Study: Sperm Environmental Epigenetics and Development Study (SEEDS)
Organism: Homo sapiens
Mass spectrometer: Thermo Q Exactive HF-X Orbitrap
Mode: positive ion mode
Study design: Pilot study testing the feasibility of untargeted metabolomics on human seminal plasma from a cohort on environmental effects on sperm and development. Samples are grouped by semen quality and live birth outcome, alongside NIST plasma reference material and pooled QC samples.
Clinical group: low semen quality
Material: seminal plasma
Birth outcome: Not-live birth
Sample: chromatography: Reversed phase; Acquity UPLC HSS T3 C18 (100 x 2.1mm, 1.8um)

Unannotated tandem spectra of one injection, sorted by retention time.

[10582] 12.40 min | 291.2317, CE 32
mass/charge  Abund
291.230  999
273.222  85
221.154  102
163.148  93
149.132  83
147.117  88
135.117  97
133.101  90
121.101  135
119.086  90
109.101  75
107.086  143
105.070  79
95.086  131
93.070  218
81.070  141
79.054  79
67.054  92

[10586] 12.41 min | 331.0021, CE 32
mass/charge  Abund
176.989  169
174.992  93
98.984  999

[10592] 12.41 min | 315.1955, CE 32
mass/charge  Abund
315.193  999
297.185  500
279.174  146
231.139  108
213.127  139
201.127  165
199.113  88
185.097  267
181.101  93
171.116  76
167.086  118
157.101  108
155.086  75
145.101  85
143.086  80
131.086  84
91.055  82
69.070  137

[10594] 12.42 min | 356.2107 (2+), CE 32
mass/charge  Abund
394.201  139
393.196  999
376.193  157
375.184  914
323.187  67
319.228  112
305.180  273
301.216  176
291.230  61
289.215  68
275.201  70
265.216  125
149.134  57
123.116  69
109.101  82
95.086  144
81.070  174
67.054  136

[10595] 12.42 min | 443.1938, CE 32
mass/charge  Abund
443.195  82
411.168  387
410.962  52
393.157  999
375.142  192
349.131  407
321.137  196
270.982  51
230.950  51
223.066  150
203.020  105
191.038  52
189.007  83
185.012  198
174.990  76
172.865  55
167.003  59
165.021  62

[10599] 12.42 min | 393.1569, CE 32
mass/charge  Abund
379.209  126
376.259  115
375.184  999
357.173  255
349.175  51
331.155  156
323.187  52
321.129  87
305.183  229
303.163  74
285.104  92
267.091  180
249.080  71
243.093  53
241.073  120
223.064  120
185.012  62
181.018  51

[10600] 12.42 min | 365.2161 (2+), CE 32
mass/charge  Abund
394.202  150
393.194  999
376.181  135
375.184  916
356.211  215
336.932  784
333.249  174
319.225  152
305.178  215
301.218  280
289.221  126
265.216  194
218.870  298
202.875  166
159.117  122
131.086  122
95.086  159
67.055  170

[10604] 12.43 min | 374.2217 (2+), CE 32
mass/charge  Abund
393.196  999
392.175  299
360.212  268
358.935  150
357.176  206
341.765  222
319.225  157
305.176  218
181.099  136
139.053  167
95.086  172
57.953  129

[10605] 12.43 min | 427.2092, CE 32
mass/charge  Abund
427.203  999
413.180  100
395.164  207
394.194  16
393.187  16
391.147  29
383.213  38
377.194  67
373.140  22
359.168  20
333.159  25
251.036  20
246.922  23
228.908  18
181.033  16
170.910  16
166.952  15
139.014  20

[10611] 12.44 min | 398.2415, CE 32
mass/charge  Abund
398.242  999
99.552  10

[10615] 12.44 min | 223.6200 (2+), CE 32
mass/charge  Abund
227.023  57
226.044  105
223.620  136
217.114  205
216.612  999
208.108  190
207.607  910
207.033  45

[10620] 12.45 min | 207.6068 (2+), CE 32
mass/charge  Abund
216.613  654
207.606  720
193.976  322
192.971  927
179.958  330
178.957  999
175.984  410
174.992  310
164.978  363
160.948  381
157.966  472
146.996  553
146.968  752
128.956  440
99.081  441
90.948  388
84.960  657
72.937  312

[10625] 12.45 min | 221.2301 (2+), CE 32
mass/charge  Abund
296.294  154
203.223  442
203.144  107
175.006  501
163.006  571
161.013  224
160.990  162
144.996  172
129.139  999
118.980  158
112.112  635
99.080  149
95.086  168
93.602  152
85.101  103
84.960  187
71.086  193
57.071  231

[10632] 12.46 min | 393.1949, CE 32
mass/charge  Abund
376.260  999
375.185  59
302.185  68

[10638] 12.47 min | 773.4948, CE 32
mass/charge  Abund
398.241  999

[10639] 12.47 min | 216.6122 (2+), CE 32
mass/charge  Abund
216.613  195
209.124  106
207.606  145
203.025  101
202.963  435
189.019  797
188.966  196
188.025  172
186.969  304
185.066  172
174.931  116
171.007  102
161.095  105
160.915  98
126.983  98
99.080  999
73.065  146
70.958  127

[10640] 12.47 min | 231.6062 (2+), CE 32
mass/charge  Abund
378.111  277
231.607  185
225.098  272
224.599  999
224.101  428
217.033  288
216.095  182
215.594  866
215.095  482
213.240  175
185.009  94
183.912  142
143.071  300
84.960  181
62.060  158
59.069  209
58.065  903
57.070  424

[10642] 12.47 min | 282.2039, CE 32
mass/charge  Abund
282.208  730
253.882  52
250.178  999

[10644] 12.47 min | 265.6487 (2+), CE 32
mass/charge  Abund
251.921  104
251.008  111
237.909  246
232.995  82
227.955  99
223.620  175
220.995  154
219.900  129
217.117  188
216.612  999
208.108  126
207.607  923
202.985  108
109.101  66
95.085  130
84.960  134
81.070  119
67.054  71

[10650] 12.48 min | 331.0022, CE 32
mass/charge  Abund
176.989  171
174.992  80
98.984  999

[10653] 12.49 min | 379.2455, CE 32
mass/charge  Abund
379.246  999
361.235  82
343.226  6

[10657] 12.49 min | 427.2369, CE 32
mass/charge  Abund
413.221  722
395.211  683
377.200  185
359.189  188
351.185  270
341.179  107
333.174  999
315.163  82

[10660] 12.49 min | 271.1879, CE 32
mass/charge  Abund
271.188  999
257.107  10
257.036  17
218.889  6
211.933  9
84.960  16

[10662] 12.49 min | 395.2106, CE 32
mass/charge  Abund
395.209  695
377.197  178
359.191  152
351.186  313
341.181  74
333.174  999
315.163  69
189.005  44

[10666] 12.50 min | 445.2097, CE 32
mass/charge  Abund
445.209  168
427.209  103
413.182  177
399.200  53
395.173  175
383.220  999
377.161  53
351.148  236
341.209  288
323.152  907
321.134  147
271.132  88
225.040  58
203.022  55
189.005  190
185.011  129
174.991  60
170.995  118

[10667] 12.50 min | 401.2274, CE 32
mass/charge  Abund
401.228  999
383.212  14
357.197  8
351.266  7
339.189  16
92.989  5
84.995  7

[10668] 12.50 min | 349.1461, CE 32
mass/charge  Abund
347.129  101
335.207  213
331.138  145
329.120  83
317.199  118
313.016  127
283.117  175
279.085  68
272.982  999
231.031  63
227.043  63
215.023  82
201.038  88
196.976  70
139.016  374
72.937  127
70.958  81
67.055  83

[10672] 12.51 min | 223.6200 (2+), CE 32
mass/charge  Abund
228.023  83
227.023  476
226.043  999
217.115  54
216.612  260
213.011  60
209.014  151
208.109  54
208.033  75
207.607  217
207.032  345
195.912  70
173.048  75
163.976  60
149.961  88
145.967  75
127.956  48
84.960  163

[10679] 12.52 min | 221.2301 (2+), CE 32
mass/charge  Abund
296.297  195
207.015  144
203.223  415
175.006  593
163.006  682
161.134  164
161.013  272
144.996  194
129.139  999
118.980  139
112.112  588
99.081  184
95.086  184
93.602  146
85.089  171
84.960  283
71.086  211
57.071  219

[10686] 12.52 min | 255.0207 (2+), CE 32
mass/charge  Abund
241.004  499
240.937  496
227.026  185
226.989  279
225.044  207
222.993  699
213.010  590
208.979  393
199.097  833
194.999  359
190.968  221
181.086  426
176.989  176
164.989  160
139.073  318
98.984  355
84.960  999
57.070  160

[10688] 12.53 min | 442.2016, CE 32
mass/charge  Abund
367.366  518
348.148  611
320.145  514
296.296  820
189.243  352
129.139  999
112.113  765

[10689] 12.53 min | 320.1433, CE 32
mass/charge  Abund
306.936  369
305.942  614
302.219  442
221.883  999
220.882  666
219.870  610
218.863  282
203.873  685
202.871  500
142.976  241
136.026  230
84.960  442

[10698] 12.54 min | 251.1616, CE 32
mass/charge  Abund
236.993  95
219.058  49
218.980  53
206.980  108
188.972  67
174.994  89
173.012  138
161.011  102
99.081  44
98.984  999

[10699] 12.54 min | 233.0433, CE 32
mass/charge  Abund
219.063  52
219.028  287
205.011  164
201.045  999
191.059  144
189.017  99
187.000  71
183.032  77
175.002  50
173.049  770
171.006  50
156.993  46
155.038  244
100.991  92
99.080  102
84.960  186
56.965  52

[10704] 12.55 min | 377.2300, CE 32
mass/charge  Abund
377.234  999
359.225  101
349.406  103
165.053  44
71.008  48

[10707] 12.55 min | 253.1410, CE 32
mass/charge  Abund
238.946  129
238.876  48
224.932  63
221.153  60
221.012  77
206.927  54
176.990  67
175.003  74
165.091  42
163.005  80
123.041  40
98.984  999
95.086  44
84.960  277

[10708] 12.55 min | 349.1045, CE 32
mass/charge  Abund
349.102  921
317.210  88
272.982  999
259.127  49
249.808  47
215.023  100
196.975  77
167.993  45
139.015  267
138.909  48
56.950  45

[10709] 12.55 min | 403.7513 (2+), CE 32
mass/charge  Abund
495.090  201
403.751  439
394.746  665
390.161  263
389.176  475
386.240  465
385.745  999
376.737  390
372.142  232
371.193  701
267.750  206
67.054  234

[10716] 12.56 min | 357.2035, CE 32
mass/charge  Abund
357.204  999

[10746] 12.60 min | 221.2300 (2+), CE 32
mass/charge  Abund
203.224  356
175.006  620
163.006  910
161.012  254
160.987  135
144.996  295
129.139  999
118.980  131
112.113  507
102.115  223
99.080  197
95.085  162
93.602  205
90.977  154
84.960  301
81.070  148
71.086  197
57.070  229

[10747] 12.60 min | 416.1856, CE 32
mass/charge  Abund
402.182  388
384.165  999
366.150  352
262.050  344
245.047  458
244.039  687
128.964  279
90.949  268
89.939  202
80.925  211
72.937  214
55.934  243

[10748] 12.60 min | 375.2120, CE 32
mass/charge  Abund
375.213  999
357.204  76
355.205  39
265.104  50
262.123  21
247.092  44
134.012  21
115.073  26
54.965  21

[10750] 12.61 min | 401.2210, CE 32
mass/charge  Abund
401.227  345
387.203  250
369.195  999
241.072  60
239.095  62
223.068  45

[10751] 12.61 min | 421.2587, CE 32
mass/charge  Abund
407.157  368
389.146  999
343.223  409
325.224  213

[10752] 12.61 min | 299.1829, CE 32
mass/charge  Abund
299.187  999
285.861  60
285.028  87
283.044  62
281.191  91
281.049  45
272.854  34
255.860  64
253.852  30
215.142  52
201.126  45
183.119  33
161.096  32
159.115  36
145.019  36
133.063  37
127.112  62
84.960  75

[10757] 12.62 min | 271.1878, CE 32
mass/charge  Abund
271.189  999
257.037  52
256.976  22
256.907  31
242.910  31
238.965  20
224.962  57
218.891  22
211.939  31
198.201  19
105.034  19
84.960  93
80.947  26
52.994  21

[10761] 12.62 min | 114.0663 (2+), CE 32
mass/charge  Abund
114.067  999
97.065  58
96.080  161
86.072  150
86.060  156
84.492  41
82.029  294
79.054  183
69.070  184
68.050  171
55.019  47
51.940  32

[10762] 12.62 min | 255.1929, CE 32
mass/charge  Abund
241.053  226
241.002  293
240.937  222
227.025  174
226.987  187
223.169  323
222.995  474
213.011  458
209.118  206
208.978  346
196.958  152
196.920  234
195.000  256
168.926  158
164.990  152
139.073  227
98.985  176
84.960  999

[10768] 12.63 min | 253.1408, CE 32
mass/charge  Abund
241.846  46
239.023  65
238.946  170
224.935  98
221.153  107
221.012  67
220.937  60
212.151  42
207.139  52
206.926  60
197.119  191
197.081  80
176.988  52
175.006  111
98.984  999
84.959  410
57.070  59

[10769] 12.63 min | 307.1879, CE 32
mass/charge  Abund
279.126  999
278.847  450
261.114  853
260.842  346
222.882  436
221.881  471
220.878  671
203.106  495
202.873  287
156.984  291
84.960  670
80.948  475

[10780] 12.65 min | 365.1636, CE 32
mass/charge  Abund
351.148  999
339.148  94
336.934  237
333.139  86
321.138  396
313.095  203
307.158  89
303.125  145
295.086  362
293.106  92
277.075  85
275.096  129
265.075  79
257.087  88
247.062  89
239.023  175
221.012  105
218.869  124

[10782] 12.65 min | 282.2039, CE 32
mass/charge  Abund
282.206  999
253.879  55
250.178  866
84.959  46

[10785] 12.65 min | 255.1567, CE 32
mass/charge  Abund
255.156  999
241.006  410
240.939  234
226.990  213
225.045  145
223.169  143
222.995  508
213.011  527
208.980  416
196.958  169
196.920  246
194.999  259
164.991  210
146.978  115
139.073  251
98.984  175
84.960  969
80.948  150

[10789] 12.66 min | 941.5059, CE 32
mass/charge  Abund
792.340  351
702.973  332
120.081  999
117.004  305
100.943  318
86.097  554
72.081  446

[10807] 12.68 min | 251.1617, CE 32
mass/charge  Abund
251.165  999
236.993  74
219.020  62
218.980  57
206.981  165
191.023  40
188.971  84
174.993  74
173.044  41
173.011  192
161.012  114
143.000  37
116.984  46
99.081  68
98.984  630
95.086  40
84.961  56
80.947  56

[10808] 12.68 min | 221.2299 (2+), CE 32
mass/charge  Abund
207.138  168
207.012  215
203.225  405
175.006  684
163.006  931
161.133  228
161.097  174
161.015  387
144.997  266
129.139  999
118.981  231
112.112  634
99.081  228
95.086  185
90.977  182
84.960  277
71.086  173
57.070  233

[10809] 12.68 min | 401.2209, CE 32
mass/charge  Abund
387.206  333
369.195  999
257.106  97
239.095  117
221.084  45

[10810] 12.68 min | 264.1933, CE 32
mass/charge  Abund
264.196  999
220.994  96
202.984  78
146.975  78
96.939  52
84.959  127
63.042  52

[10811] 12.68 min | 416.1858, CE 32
mass/charge  Abund
408.154  245
402.171  555
384.166  871
370.283  486
370.189  460
313.073  909
302.083  473
284.069  999
266.058  567
244.040  811
72.937  368
55.935  526

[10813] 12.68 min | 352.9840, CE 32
mass/charge  Abund
353.230  999
353.015  8
352.982  8

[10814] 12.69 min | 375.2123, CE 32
mass/charge  Abund
375.213  999
373.214  16
357.200  26
355.207  79
339.193  52
263.124  19
193.083  14
147.118  21
138.161  14

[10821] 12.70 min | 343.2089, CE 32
mass/charge  Abund
343.209  999
329.123  12
315.885  5
311.112  24
84.959  13

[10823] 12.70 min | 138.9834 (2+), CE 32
mass/charge  Abund
90.044  999
85.936  771
82.373  839
55.570  779

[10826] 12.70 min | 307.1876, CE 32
mass/charge  Abund
307.191  999
278.848  75
234.900  45
222.884  96
220.881  79
218.870  81
203.874  42
202.871  46
191.016  43
84.960  85
80.948  92

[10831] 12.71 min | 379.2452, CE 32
mass/charge  Abund
379.179  999

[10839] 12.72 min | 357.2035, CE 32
mass/charge  Abund
357.204  999

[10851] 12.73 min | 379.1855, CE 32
mass/charge  Abund
379.184  999
94.801  11

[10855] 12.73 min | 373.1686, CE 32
mass/charge  Abund
265.108  975
241.074  939
223.064  751
80.948  999

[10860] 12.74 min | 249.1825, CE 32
mass/charge  Abund
249.179  999
202.897  135

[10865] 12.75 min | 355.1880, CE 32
mass/charge  Abund
355.188  999
354.982  7

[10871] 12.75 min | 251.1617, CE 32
mass/charge  Abund
236.991  148
219.057  84
219.016  103
206.979  217
191.060  46
191.023  77
188.970  173
174.993  87
173.010  377
161.011  186
155.000  46
149.024  45
143.002  68
139.074  53
99.080  57
98.984  999
84.960  94
80.948  117

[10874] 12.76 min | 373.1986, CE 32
mass/charge  Abund
355.194  999
217.040  900
100.112  811

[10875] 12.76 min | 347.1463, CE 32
mass/charge  Abund
333.139  991
315.070  574
303.159  598
302.798  750
266.289  527
233.072  999
216.965  650
206.931  650
188.920  630

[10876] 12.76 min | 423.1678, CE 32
mass/charge  Abund
409.150  931
391.151  587
337.130  999
58.043  200
